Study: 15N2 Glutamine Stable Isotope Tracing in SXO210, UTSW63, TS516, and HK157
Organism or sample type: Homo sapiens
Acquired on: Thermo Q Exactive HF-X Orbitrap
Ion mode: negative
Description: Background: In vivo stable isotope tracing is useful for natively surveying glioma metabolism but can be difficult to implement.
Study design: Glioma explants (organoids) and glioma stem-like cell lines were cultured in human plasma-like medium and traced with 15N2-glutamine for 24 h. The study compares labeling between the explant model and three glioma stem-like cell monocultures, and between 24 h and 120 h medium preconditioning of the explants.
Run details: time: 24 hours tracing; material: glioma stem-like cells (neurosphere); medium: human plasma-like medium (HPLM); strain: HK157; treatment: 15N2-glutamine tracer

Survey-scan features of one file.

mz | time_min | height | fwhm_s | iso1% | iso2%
349.023 | 1.24 | 5.6e4 | 10 | - | -
221.154 | 1.24 | 4.6e4 | 16 | - | -
365.267 | 1.24 | 4.2e4 | 10 | - | -
761.581 | 1.26 | 3.3e5 | 24 | - | -
291.033 | 1.26 | 1.8e5 | 8 | - | -
223.064 | 1.26 | 1.3e5 | 14 | - | -
199.174 | 1.26 | 9.1e4 | 8 | - | -
143.035 | 1.26 | 6.0e4 | 32 | - | -
252.016 | 1.28 | 9.4e4 | 39 | - | -
111.009 | 1.28 | 7.7e4 | 22 | - | -
227.165 | 1.28 | 7.4e4 | 13 | - | -
311.223 | 1.28 | 6.8e4 | 15 | - | -
101.058 | 1.28 | 6.6e4 | 38 | - | -
152.035 | 1.28 | 5.2e4 | 8 | - | -
384.833 | 1.30 | 1.3e5 | 14 | - | -
251.059 | 1.30 | 6.6e4 | 17 | - | -
337.236 | 1.30 | 6.3e4 | 10 | - | -
185.082 | 1.30 | 6.1e4 | 26 | - | -
253.123 | 1.30 | 5.8e4 | 13 | - | -
204.103 | 1.30 | 5.6e4 | 14 | - | -
348.275 | 1.32 | 1.8e5 | 24 | - | -
227.038 | 1.32 | 1.5e5 | 7 | - | -
315.254 | 1.32 | 1.0e5 | 24 | - | -
135.045 | 1.32 | 8.2e4 | 9 | - | -
213.149 | 1.33 | 1.5e5 | 9 | - | -
253.144 | 1.33 | 1.5e5 | 11 | - | -
293.175 | 1.33 | 1.2e5 | 41 | - | -
225.080 | 1.33 | 9.1e4 | 9 | - | -
202.037 | 1.33 | 8.3e4 | 32 | - | -
469.364 | 1.33 | 6.7e4 | 21 | - | -
127.040 | 1.33 | 6.6e4 | 8 | - | -
283.101 | 1.33 | 6.5e4 | 26 | - | -
180.024 | 1.33 | 6.1e4 | 23 | - | -
91.040 | 1.33 | 4.5e4 | 29 | - | -
181.015 | 1.35 | 7.5e5 | 50 | - | -
158.126 | 1.35 | 6.2e5 | 9 | - | -
197.040 | 1.35 | 1.5e5 | 7 | - | -
151.040 | 1.35 | 1.5e5 | 13 | - | -
209.154 | 1.35 | 1.4e5 | 14 | - | -
121.999 | 1.35 | 1.3e5 | 50 | - | -
188.111 | 1.35 | 1.3e5 | 8 | - | -
478.390 | 1.35 | 1.0e5 | 30 | - | -
185.014 | 1.35 | 7.8e4 | 8 | - | -
88.040 | 1.35 | 6.0e4 | 19 | - | -
183.004 | 1.35 | 5.9e4 | 6 | - | -
80.965 | 1.35 | 5.5e4 | 11 | - | -
206.011 | 1.35 | 5.0e4 | 11 | - | -
249.032 | 1.37 | 3.1e5 | 8 | - | -
160.015 | 1.37 | 2.1e5 | 30 | - | -
114.936 | 1.37 | 2.0e5 | 14 | - | -
236.078 | 1.37 | 1.9e5 | 11 | - | -
258.029 | 1.37 | 1.5e5 | 15 | - | -
820.571 | 1.37 | 1.2e5 | 34 | - | -
763.561 | 1.37 | 4.6e4 | 27 | - | -
167.994 | 1.39 | 1.1e5 | 34 | - | -
157.159 | 1.39 | 1.0e5 | 8 | - | -
136.044 | 1.39 | 9.2e4 | 61 | - | -
212.078 | 1.39 | 6.7e4 | 25 | - | -
198.014 | 1.39 | 4.7e4 | 15 | - | -
146.024 | 1.41 | 2.3e5 | 9 | - | -
96.970 | 1.41 | 1.8e5 | 40 | - | -
384.960 | 1.41 | 1.5e5 | 26 | - | -
133.004 | 1.41 | 1.5e5 | 48 | - | -
224.852 | 1.41 | 1.3e5 | 17 | - | -
199.134 | 1.41 | 1.1e5 | 23 | - | -
168.993 | 1.41 | 1.1e5 | 24 | - | -
96.009 | 1.41 | 9.9e4 | 58 | - | -
162.019 | 1.41 | 9.0e4 | 9 | - | -
384.986 | 1.41 | 9.0e4 | 21 | - | -
332.174 | 1.41 | 5.4e4 | 10 | - | -
150.002 | 1.41 | 5.3e4 | 22 | - | -
169.087 | 1.41 | 5.1e4 | 23 | - | -
183.102 | 1.41 | 4.5e4 | 6 | - | -
209.095 | 1.43 | 2.9e5 | 9 | - | -
149.994 | 1.43 | 2.3e5 | 159 | - | -
225.007 | 1.43 | 8.5e4 | 18 | - | -
237.124 | 1.43 | 7.2e4 | 23 | - | -
155.107 | 1.43 | 6.7e4 | 7 | - | -
137.024 | 1.43 | 6.1e4 | 34 | - | -
309.170 | 1.43 | 5.7e4 | 17 | - | -
120.038 | 1.43 | 4.9e4 | 14 | - | -
72.993 | 1.45 | 7.2e5 | 40 | - | -
351.038 | 1.45 | 1.0e5 | 50 | - | -
167.038 | 1.45 | 9.9e4 | 7 | - | -
185.057 | 1.45 | 6.5e4 | 30 | - | -
163.015 | 1.45 | 6.3e4 | 24 | - | -
89.043 | 1.45 | 4.9e4 | 10 | - | -
135.974 | 1.45 | 4.1e4 | 26 | - | -
121.031 | 1.47 | 5.8e5 | 30 | - | -
138.019 | 1.47 | 4.7e5 | 7 | - | -
450.359 | 1.47 | 3.6e5 | 44 | - | -
164.994 | 1.47 | 1.1e5 | 35 | - | -
160.512 | 1.47 | 6.3e4 | 10 | - | -
126.031 | 1.47 | 4.8e4 | 15 | - | -
236.021 | 1.47 | 4.6e4 | 21 | - | -
118.004 | 1.49 | 4.5e5 | 183 | - | -
221.082 | 1.49 | 3.9e5 | 8 | - | -
261.036 | 1.49 | 1.8e5 | 182 | - | -
121.004 | 1.49 | 1.8e5 | 156 | - | -
321.220 | 1.49 | 1.3e5 | 32 | - | -
185.118 | 1.49 | 1.1e5 | 17 | - | -
143.116 | 1.49 | 1.0e5 | 7 | - | -
86.025 | 1.49 | 9.7e4 | 10 | - | -
342.228 | 1.49 | 8.4e4 | 16 | - | -
174.509 | 1.49 | 8.1e4 | 25 | - | -
139.015 | 1.49 | 6.4e4 | 8 | - | -
185.014 | 1.49 | 5.5e4 | 7 | - | -
168.977 | 1.49 | 4.5e4 | 34 | - | -
101.024 | 1.51 | 2.0e5 | 46 | - | -
241.039 | 1.51 | 1.1e5 | 51 | - | -
85.004 | 1.51 | 9.2e4 | 33 | - | -
136.991 | 1.51 | 9.0e4 | 55 | - | -
452.338 | 1.51 | 7.7e4 | 23 | - | -
284.108 | 1.51 | 7.3e4 | 21 | - | -
167.009 | 1.51 | 5.0e4 | 15 | - | -
122.025 | 1.51 | 4.9e4 | 14 | - | -
138.941 | 1.51 | 4.1e4 | 23 | - | -
213.044 | 1.53 | 1.1e5 | 7 | - | -
225.111 | 1.53 | 1.1e5 | 7 | - | -
156.998 | 1.53 | 9.7e4 | 52 | - | -
127.003 | 1.53 | 9.6e4 | 10 | - | -
205.125 | 1.53 | 8.7e4 | 6 | - | -
616.471 | 1.53 | 7.2e4 | 23 | - | -
71.014 | 1.53 | 6.5e4 | 21 | - | -
110.025 | 1.53 | 5.2e4 | 21 | - | -
197.010 | 1.54 | 3.8e5 | 52 | - | -
89.024 | 1.54 | 2.0e5 | 40 | - | -
379.216 | 1.54 | 1.5e5 | 22 | - | -
156.001 | 1.54 | 1.5e5 | 38 | - | -
182.521 | 1.54 | 8.2e4 | 29 | - | -
283.048 | 1.54 | 7.6e4 | 36 | - | -
171.066 | 1.54 | 6.9e4 | 16 | - | -
255.309 | 1.54 | 6.7e4 | 6 | - | -
138.002 | 1.54 | 6.6e4 | 30 | - | -
241.085 | 1.54 | 6.4e4 | 5 | - | -
177.092 | 1.54 | 6.0e4 | 10 | - | -
165.007 | 1.54 | 5.9e4 | 14 | - | -
270.207 | 1.56 | 6.5e5 | 13 | 16 | -
187.134 | 1.56 | 3.7e5 | 9 | - | -
480.309 | 1.56 | 2.1e5 | 31 | - | -
136.943 | 1.56 | 2.0e5 | 49 | - | -
143.071 | 1.56 | 1.9e5 | 13 | - | -
329.233 | 1.56 | 1.9e5 | 19 | - | -
145.999 | 1.56 | 1.7e5 | 179 | - | -
464.314 | 1.56 | 1.6e5 | 34 | 36 | -
213.005 | 1.56 | 9.8e4 | 56 | - | -
113.024 | 1.56 | 8.0e4 | 38 | - | -
210.005 | 1.56 | 7.2e4 | 48 | - | -
139.007 | 1.56 | 6.8e4 | 24 | - | -
135.031 | 1.56 | 6.2e4 | 24 | - | -
776.560 | 1.56 | 5.2e4 | 10 | - | -
148.999 | 1.58 | 2.6e5 | 174 | - | -
120.035 | 1.58 | 1.6e5 | 46 | - | -
198.023 | 1.58 | 1.2e5 | 6 | - | -
132.020 | 1.58 | 1.1e5 | 42 | - | -
225.080 | 1.58 | 9.6e4 | 9 | - | -
160.512 | 1.58 | 8.2e4 | 11 | - | -
83.025 | 1.58 | 8.1e4 | 29 | - | -
159.102 | 1.58 | 6.5e4 | 14 | - | -
215.165 | 1.58 | 6.4e4 | 15 | - | -
198.954 | 1.58 | 6.1e4 | 16 | - | -
141.923 | 1.58 | 6.1e4 | 33 | - | -
129.019 | 1.58 | 6.0e4 | 31 | - | -
88.040 | 1.58 | 5.6e4 | 10 | - | -
176.010 | 1.58 | 5.3e4 | 26 | - | -
283.354 | 1.58 | 5.1e4 | 7 | - | -
223.099 | 1.58 | 5.1e4 | 24 | - | -
254.961 | 1.58 | 4.5e4 | 11 | - | -
160.949 | 1.58 | 4.0e4 | 18 | - | -
173.118 | 1.60 | 1.1e5 | 8 | - | -
126.009 | 1.60 | 9.5e4 | 39 | - | -
225.024 | 1.60 | 7.0e4 | 16 | - | -
127.003 | 1.60 | 7.0e4 | 7 | - | -
173.515 | 1.60 | 6.5e4 | 11 | - | -
117.034 | 1.60 | 6.3e4 | 8 | - | -
157.050 | 1.60 | 6.2e4 | 22 | - | -
156.005 | 1.60 | 5.6e4 | 26 | - | -
94.984 | 1.60 | 5.3e4 | 14 | - | -
142.004 | 1.60 | 4.7e4 | 7 | - | -
261.029 | 1.60 | 4.0e4 | 16 | - | -
125.002 | 1.62 | 1.0e5 | 6 | - | -
119.947 | 1.62 | 5.6e4 | 11 | - | -
481.313 | 1.62 | 5.5e4 | 18 | - | -
141.092 | 1.62 | 5.4e4 | 10 | - | -
194.940 | 1.62 | 5.1e4 | 11 | - | -
228.983 | 1.62 | 4.3e4 | 17 | - | -
153.020 | 1.64 | 1.6e5 | 54 | - | -
132.923 | 1.64 | 1.1e5 | 15 | - | -
135.985 | 1.64 | 9.3e4 | 54 | - | -
215.056 | 1.64 | 8.6e4 | 7 | - | -
355.073 | 1.64 | 5.7e4 | 6 | - | -
78.967 | 1.64 | 5.6e4 | 9 | - | -
188.010 | 1.64 | 5.5e4 | 5 | - | -
230.032 | 1.64 | 4.4e4 | 18 | - | -
289.101 | 1.66 | 7.0e5 | 10 | 14 | -
329.190 | 1.66 | 4.3e5 | 14 | 17 | -
195.079 | 1.66 | 3.5e5 | 7 | - | -
94.963 | 1.66 | 1.8e5 | 22 | - | -
146.966 | 1.66 | 1.2e5 | 19 | - | -
154.063 | 1.66 | 1.0e5 | 5 | - | -
